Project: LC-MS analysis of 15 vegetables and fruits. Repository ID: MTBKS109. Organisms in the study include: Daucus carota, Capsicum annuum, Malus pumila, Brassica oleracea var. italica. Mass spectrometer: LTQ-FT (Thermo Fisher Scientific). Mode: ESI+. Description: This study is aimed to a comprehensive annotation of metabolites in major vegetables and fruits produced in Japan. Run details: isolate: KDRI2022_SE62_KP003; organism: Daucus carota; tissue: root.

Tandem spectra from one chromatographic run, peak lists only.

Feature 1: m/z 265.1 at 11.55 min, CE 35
121.9 (Intensität 999)
133.0 (Intensität 45)
144.0 (Intensität 503)
156.0 (Intensität 92)
218.9 (Intensität 208)
247.2 (Intensität 21)

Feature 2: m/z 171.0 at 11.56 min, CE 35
56.9 (Intensität 26)
89.0 (Intensität 139)
113.0 (Intensität 72)
114.7 (Intensität 26)
123.7 (Intensität 31)
148.0 (Intensität 33)
153.8 (Intensität 999)
155.5 (Intensität 47)

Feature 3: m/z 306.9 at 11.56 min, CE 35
174.7 (Intensität 340)
208.9 (Intensität 999)
214.8 (Intensität 72)
288.1 (Intensität 156)
289.1 (Intensität 64)

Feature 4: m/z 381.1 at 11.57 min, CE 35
208.9 (Intensität 557)
210.0 (Intensität 121)
210.9 (Intensität 999)
247.9 (Intensität 916)
248.9 (Intensität 239)
363.1 (Intensität 105)
364.0 (Intensität 21)

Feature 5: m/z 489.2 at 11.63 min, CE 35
212.8 (Intensität 133)
311.9 (Intensität 191)
313.0 (Intensität 225)
356.7 (Intensität 999)
358.1 (Intensität 132)
382.5 (Intensität 187)
391.0 (Intensität 657)
450.9 (Intensität 76)
470.7 (Intensität 96)
471.9 (Intensität 125)

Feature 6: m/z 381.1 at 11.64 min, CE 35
208.8 (Intensität 56)
210.0 (Intensität 40)
211.0 (Intensität 65)
247.9 (Intensität 999)
248.9 (Intensität 89)
363.0 (Intensität 23)

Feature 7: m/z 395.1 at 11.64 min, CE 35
133.0 (Intensität 47)
133.9 (Intensität 70)
223.0 (Intensität 39)
232.9 (Intensität 86)
247.9 (Intensität 78)
248.9 (Intensität 63)
260.8 (Intensität 111)
261.9 (Intensität 84)
266.1 (Intensität 151)
377.0 (Intensität 999)

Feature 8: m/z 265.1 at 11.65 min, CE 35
80.8 (Intensität 24)
114.7 (Intensität 31)
122.0 (Intensität 999)
125.9 (Intensität 50)
132.9 (Intensität 174)
144.0 (Intensität 611)
156.0 (Intensität 110)
219.0 (Intensität 447)
247.0 (Intensität 32)
248.9 (Intensität 80)

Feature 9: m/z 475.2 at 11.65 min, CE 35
294.8 (Intensität 240)
339.1 (Intensität 268)
341.9 (Intensität 328)
342.9 (Intensität 265)
359.1 (Intensität 208)
370.0 (Intensität 251)
376.9 (Intensität 881)
401.8 (Intensität 195)
457.0 (Intensität 999)
458.3 (Intensität 177)

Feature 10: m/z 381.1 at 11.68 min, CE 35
247.8 (Intensität 999)
249.0 (Intensität 43)
291.1 (Intensität 28)
363.1 (Intensität 59)

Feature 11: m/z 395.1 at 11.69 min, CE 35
133.9 (Intensität 82)
211.0 (Intensität 51)
225.0 (Intensität 54)
232.9 (Intensität 53)
243.2 (Intensität 60)
247.9 (Intensität 93)
261.1 (Intensität 51)
262.0 (Intensität 60)
266.0 (Intensität 87)
377.1 (Intensität 999)

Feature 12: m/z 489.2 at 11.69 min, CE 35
146.9 (Intensität 159)
357.1 (Intensität 220)
374.3 (Intensität 223)
382.3 (Intensität 239)
391.1 (Intensität 999)
445.1 (Intensität 144)
453.0 (Intensität 124)
470.9 (Intensität 260)
472.3 (Intensität 218)
489.5 (Intensität 152)

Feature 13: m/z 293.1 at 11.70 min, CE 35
129.9 (Intensität 47)
147.0 (Intensität 999)
191.1 (Intensität 45)
202.9 (Intensität 131)
231.7 (Intensität 82)
233.1 (Intensität 109)
237.1 (Intensität 110)
257.1 (Intensität 58)
263.0 (Intensität 212)
275.1 (Intensität 391)

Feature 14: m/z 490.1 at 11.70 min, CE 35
163.0 (Intensität 355)
296.0 (Intensität 233)
320.9 (Intensität 711)
339.1 (Intensität 401)
344.0 (Intensität 180)
356.8 (Intensität 456)
384.9 (Intensität 210)
391.9 (Intensität 400)
471.9 (Intensität 999)
473.2 (Intensität 198)

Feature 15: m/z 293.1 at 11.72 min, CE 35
130.0 (Intensität 111)
146.9 (Intensität 999)
202.9 (Intensität 62)
220.9 (Intensität 46)
231.0 (Intensität 47)
232.8 (Intensität 44)
237.0 (Intensität 51)
247.1 (Intensität 38)
262.8 (Intensität 50)
275.0 (Intensität 273)

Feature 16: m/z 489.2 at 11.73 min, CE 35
324.8 (Intensität 329)
326.6 (Intensität 162)
342.8 (Intensität 409)
358.0 (Intensität 168)
376.8 (Intensität 448)
389.1 (Intensität 269)
390.8 (Intensität 999)
400.5 (Intensität 606)
453.1 (Intensität 282)
470.9 (Intensität 932)

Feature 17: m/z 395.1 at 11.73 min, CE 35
219.1 (Intensität 30)
233.0 (Intensität 79)
247.9 (Intensität 68)
260.9 (Intensität 27)
262.0 (Intensität 54)
266.2 (Intensität 52)
305.1 (Intensität 59)
377.1 (Intensität 999)

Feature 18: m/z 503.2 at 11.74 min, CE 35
160.8 (Intensität 123)
248.0 (Intensität 67)
292.8 (Intensität 136)
365.2 (Intensität 181)
367.3 (Intensität 999)
371.1 (Intensität 72)
383.0 (Intensität 68)
405.0 (Intensität 470)
485.0 (Intensität 375)
485.8 (Intensität 122)

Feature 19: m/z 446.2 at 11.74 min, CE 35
162.8 (Intensität 399)
176.7 (Intensität 91)
233.9 (Intensität 60)
265.9 (Intensität 142)
303.0 (Intensität 69)
320.9 (Intensität 999)
338.9 (Intensität 187)
410.5 (Intensität 77)
419.4 (Intensität 70)
428.9 (Intensität 160)

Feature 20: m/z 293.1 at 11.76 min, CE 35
115.0 (Intensität 33)
129.9 (Intensität 44)
146.9 (Intensität 999)
158.9 (Intensität 41)
203.1 (Intensität 202)
251.1 (Intensität 40)
263.1 (Intensität 35)
264.9 (Intensität 41)
275.0 (Intensität 327)
275.9 (Intensität 42)

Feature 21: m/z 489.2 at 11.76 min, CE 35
212.7 (Intensität 350)
328.6 (Intensität 394)
343.2 (Intensität 295)
353.3 (Intensität 331)
355.0 (Intensität 546)
357.1 (Intensität 324)
391.1 (Intensität 426)
400.7 (Intensität 257)
470.7 (Intensität 999)
471.6 (Intensität 316)

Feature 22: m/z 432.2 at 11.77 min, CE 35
144.8 (Intensität 52)
162.8 (Intensität 151)
180.9 (Intensität 377)
289.0 (Intensität 71)
306.4 (Intensität 47)
307.0 (Intensität 150)
324.8 (Intensität 143)
334.1 (Intensität 61)
343.0 (Intensität 999)

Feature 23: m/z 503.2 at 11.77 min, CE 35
285.9 (Intensität 189)
292.9 (Intensität 333)
365.2 (Intensität 156)
366.9 (Intensität 417)
368.2 (Intensität 135)
404.9 (Intensität 999)
406.3 (Intensität 107)
430.1 (Intensität 123)
485.0 (Intensität 254)
486.0 (Intensität 199)

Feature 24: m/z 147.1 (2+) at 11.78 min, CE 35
129.9 (Intensität 999)

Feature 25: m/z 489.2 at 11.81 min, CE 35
147.1 (Intensität 843)
281.0 (Intensität 701)
327.1 (Intensität 309)
373.4 (Intensität 364)
377.1 (Intensität 496)
390.7 (Intensität 904)
416.5 (Intensität 263)
418.1 (Intensität 227)
430.7 (Intensität 428)
471.0 (Intensität 999)

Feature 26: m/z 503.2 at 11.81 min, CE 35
356.9 (Intensität 182)
365.3 (Intensität 427)
367.0 (Intensität 999)
383.1 (Intensität 351)
388.1 (Intensität 168)
405.1 (Intensität 692)
406.2 (Intensität 298)
457.7 (Intensität 153)
484.9 (Intensität 484)
486.2 (Intensität 150)

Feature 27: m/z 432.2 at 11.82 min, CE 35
145.0 (Intensität 31)
162.9 (Intensität 165)
180.9 (Intensität 440)
251.9 (Intensität 32)
289.1 (Intensität 67)
306.9 (Intensität 129)
324.1 (Intensität 38)
324.8 (Intensität 166)
334.0 (Intensität 46)
342.9 (Intensität 999)

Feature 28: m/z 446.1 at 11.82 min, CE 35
140.9 (Intensität 81)
145.0 (Intensität 54)
163.0 (Intensität 265)
252.0 (Intensität 43)
274.1 (Intensität 49)
303.0 (Intensität 39)
321.1 (Intensität 999)
338.7 (Intensität 42)
428.1 (Intensität 103)
429.0 (Intensität 90)

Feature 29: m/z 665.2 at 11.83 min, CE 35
231.0 (Intensität 53)
323.1 (Intensität 860)
367.2 (Intensität 56)
405.0 (Intensität 253)
420.2 (Intensität 66)
501.0 (Intensität 91)
519.0 (Intensität 783)
531.8 (Intensität 86)
566.9 (Intensität 999)
605.3 (Intensität 70)

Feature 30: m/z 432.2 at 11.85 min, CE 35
144.8 (Intensität 40)
162.9 (Intensität 181)
181.0 (Intensität 419)
252.0 (Intensität 27)
288.9 (Intensität 49)
306.8 (Intensität 142)
324.9 (Intensität 240)
333.9 (Intensität 31)
342.9 (Intensität 999)
414.1 (Intensität 28)

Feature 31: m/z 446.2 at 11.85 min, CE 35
162.8 (Intensität 360)
234.0 (Intensität 122)
252.1 (Intensität 80)
284.0 (Intensität 146)
320.1 (Intensität 181)
321.1 (Intensität 999)
338.9 (Intensität 268)
410.7 (Intensität 97)
428.2 (Intensität 125)
428.8 (Intensität 194)

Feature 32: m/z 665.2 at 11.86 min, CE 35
323.0 (Intensität 999)
405.0 (Intensität 166)
477.1 (Intensität 63)
488.1 (Intensität 64)
501.2 (Intensität 62)
518.9 (Intensität 698)
531.6 (Intensität 58)
559.3 (Intensität 65)
567.0 (Intensität 876)
590.7 (Intensität 62)

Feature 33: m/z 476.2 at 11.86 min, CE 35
133.8 (Intensität 415)
200.1 (Intensität 182)
217.1 (Intensität 158)
343.0 (Intensität 151)
361.0 (Intensität 173)
378.1 (Intensität 925)
383.3 (Intensität 290)
409.8 (Intensität 101)
457.9 (Intensität 999)
459.3 (Intensität 237)

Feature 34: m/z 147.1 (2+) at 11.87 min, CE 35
129.9 (Intensität 999)

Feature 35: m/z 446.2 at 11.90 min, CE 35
140.8 (Intensität 333)
163.0 (Intensität 329)
265.2 (Intensität 112)
283.5 (Intensität 103)
302.8 (Intensität 156)
310.7 (Intensität 107)
321.0 (Intensität 999)
348.4 (Intensität 203)
398.5 (Intensität 109)
428.8 (Intensität 966)

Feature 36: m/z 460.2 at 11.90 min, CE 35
298.2 (Intensität 171)
299.1 (Intensität 956)
324.3 (Intensität 155)
325.2 (Intensität 185)
362.0 (Intensität 562)
397.7 (Intensität 103)
400.1 (Intensität 97)
422.3 (Intensität 155)
442.0 (Intensität 999)
442.9 (Intensität 313)

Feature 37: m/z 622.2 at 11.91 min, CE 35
321.1 (Intensität 822)
325.0 (Intensität 524)
338.8 (Intensität 999)
500.7 (Intensität 347)
518.6 (Intensität 256)
523.4 (Intensität 424)
524.1 (Intensität 870)
586.1 (Intensität 268)
604.1 (Intensität 206)
604.8 (Intensität 223)

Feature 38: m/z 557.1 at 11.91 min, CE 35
363.1 (Intensität 367)
497.1 (Intensität 22)
539.1 (Intensität 999)

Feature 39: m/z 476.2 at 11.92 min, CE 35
133.6 (Intensität 251)
205.1 (Intensität 169)
243.1 (Intensität 287)
282.4 (Intensität 189)
340.0 (Intensität 228)
378.0 (Intensität 579)
385.9 (Intensität 248)
441.4 (Intensität 333)
457.7 (Intensität 999)
458.9 (Intensität 860)

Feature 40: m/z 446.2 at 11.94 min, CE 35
163.0 (Intensität 374)
252.1 (Intensität 84)
283.1 (Intensität 100)
284.1 (Intensität 101)
310.8 (Intensität 97)
321.1 (Intensität 558)
338.3 (Intensität 196)
349.0 (Intensität 353)
428.1 (Intensität 583)
428.8 (Intensität 999)

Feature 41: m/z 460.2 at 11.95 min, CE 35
298.1 (Intensität 423)
298.9 (Intensität 771)
324.0 (Intensität 850)
325.1 (Intensität 526)
343.8 (Intensität 138)
361.9 (Intensität 999)
379.7 (Intensität 183)
401.1 (Intensität 262)
441.7 (Intensität 599)
443.0 (Intensität 684)

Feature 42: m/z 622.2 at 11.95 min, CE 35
275.0 (Intensität 173)
321.1 (Intensität 999)
324.8 (Intensität 488)
338.9 (Intensität 483)
383.2 (Intensität 127)
445.7 (Intensität 95)
476.1 (Intensität 217)
500.6 (Intensität 157)
523.6 (Intensität 401)
604.8 (Intensität 226)

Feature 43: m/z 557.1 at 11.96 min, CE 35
363.0 (Intensität 360)
458.8 (Intensität 38)
497.1 (Intensität 25)
539.1 (Intensität 999)

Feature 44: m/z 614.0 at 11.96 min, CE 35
307.6 (Intensität 241)
412.9 (Intensität 125)
423.2 (Intensität 113)
433.9 (Intensität 86)
467.4 (Intensität 185)
482.1 (Intensität 91)
494.5 (Intensität 273)
495.2 (Intensität 242)
515.9 (Intensität 999)
596.4 (Intensität 149)

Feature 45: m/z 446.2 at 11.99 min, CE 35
163.0 (Intensität 663)
252.1 (Intensität 163)
310.9 (Intensität 888)
321.0 (Intensität 999)
338.8 (Intensität 378)
348.9 (Intensität 287)
386.2 (Intensität 135)
410.9 (Intensität 175)
427.9 (Intensität 397)
428.7 (Intensität 509)

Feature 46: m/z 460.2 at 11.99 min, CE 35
281.0 (Intensität 38)
299.1 (Intensität 215)
310.9 (Intensität 33)
324.1 (Intensität 86)
325.0 (Intensität 104)
349.0 (Intensität 57)
362.1 (Intensität 999)
381.7 (Intensität 100)
416.2 (Intensität 118)
441.9 (Intensität 237)

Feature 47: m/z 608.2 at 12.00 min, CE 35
307.1 (Intensität 117)
321.1 (Intensität 887)
324.9 (Intensität 724)
338.9 (Intensität 999)
428.2 (Intensität 129)
487.0 (Intensität 271)
500.7 (Intensität 207)
509.8 (Intensität 806)
518.6 (Intensität 679)
519.2 (Intensität 137)

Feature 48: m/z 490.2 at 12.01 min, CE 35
147.9 (Intensität 999)
296.3 (Intensität 31)
324.6 (Intensität 44)
387.2 (Intensität 31)
392.0 (Intensität 37)
454.1 (Intensität 20)
471.9 (Intensität 102)

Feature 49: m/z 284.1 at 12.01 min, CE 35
121.9 (Intensität 606)
125.9 (Intensität 50)
145.9 (Intensität 197)
163.9 (Intensität 178)
168.0 (Intensität 64)
171.8 (Intensität 97)
188.0 (Intensität 669)
230.1 (Intensität 153)
248.1 (Intensität 999)
265.9 (Intensität 290)

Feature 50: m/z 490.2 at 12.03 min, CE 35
148.0 (Intensität 999)
325.1 (Intensität 27)

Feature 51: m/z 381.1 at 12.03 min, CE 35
205.3 (Intensität 35)
217.1 (Intensität 37)
246.9 (Intensität 36)
248.2 (Intensität 115)
260.9 (Intensität 225)
290.3 (Intensität 999)
291.0 (Intensität 122)
345.3 (Intensität 37)
362.1 (Intensität 173)
363.1 (Intensität 76)

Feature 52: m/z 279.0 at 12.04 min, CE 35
150.0 (Intensität 28)
180.7 (Intensität 20)
260.9 (Intensität 999)

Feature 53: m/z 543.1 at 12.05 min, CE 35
363.1 (Intensität 891)
381.2 (Intensität 999)
524.6 (Intensität 43)

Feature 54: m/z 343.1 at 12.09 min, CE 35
162.8 (Intensität 52)
271.0 (Intensität 24)
289.0 (Intensität 37)
324.9 (Intensität 999)
325.9 (Intensität 33)

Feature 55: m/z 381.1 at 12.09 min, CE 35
219.1 (Intensität 58)
290.4 (Intensität 999)
291.1 (Intensität 50)
362.5 (Intensität 65)

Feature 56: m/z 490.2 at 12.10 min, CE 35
148.0 (Intensität 999)
163.0 (Intensität 34)
296.6 (Intensität 29)
370.3 (Intensität 28)
471.9 (Intensität 23)

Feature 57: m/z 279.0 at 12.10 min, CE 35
131.8 (Intensität 291)
150.0 (Intensität 128)
180.6 (Intensität 115)
189.2 (Intensität 106)
209.1 (Intensität 106)
219.0 (Intensität 114)
222.4 (Intensität 109)
233.2 (Intensität 54)
233.9 (Intensität 85)
260.9 (Intensität 999)

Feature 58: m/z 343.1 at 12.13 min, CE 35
162.9 (Intensität 31)
288.9 (Intensität 35)
324.9 (Intensität 999)

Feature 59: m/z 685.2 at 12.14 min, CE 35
288.9 (Intensität 381)
324.8 (Intensität 855)
405.8 (Intensität 382)
451.7 (Intensität 470)
486.5 (Intensität 496)
504.6 (Intensität 363)
505.3 (Intensität 456)
648.8 (Intensität 510)
649.7 (Intensität 726)
666.9 (Intensität 999)

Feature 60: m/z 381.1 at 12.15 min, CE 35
170.8 (Intensität 26)
183.0 (Intensität 33)
276.1 (Intensität 248)
290.2 (Intensität 999)
291.1 (Intensität 168)
308.4 (Intensität 54)
321.1 (Intensität 49)
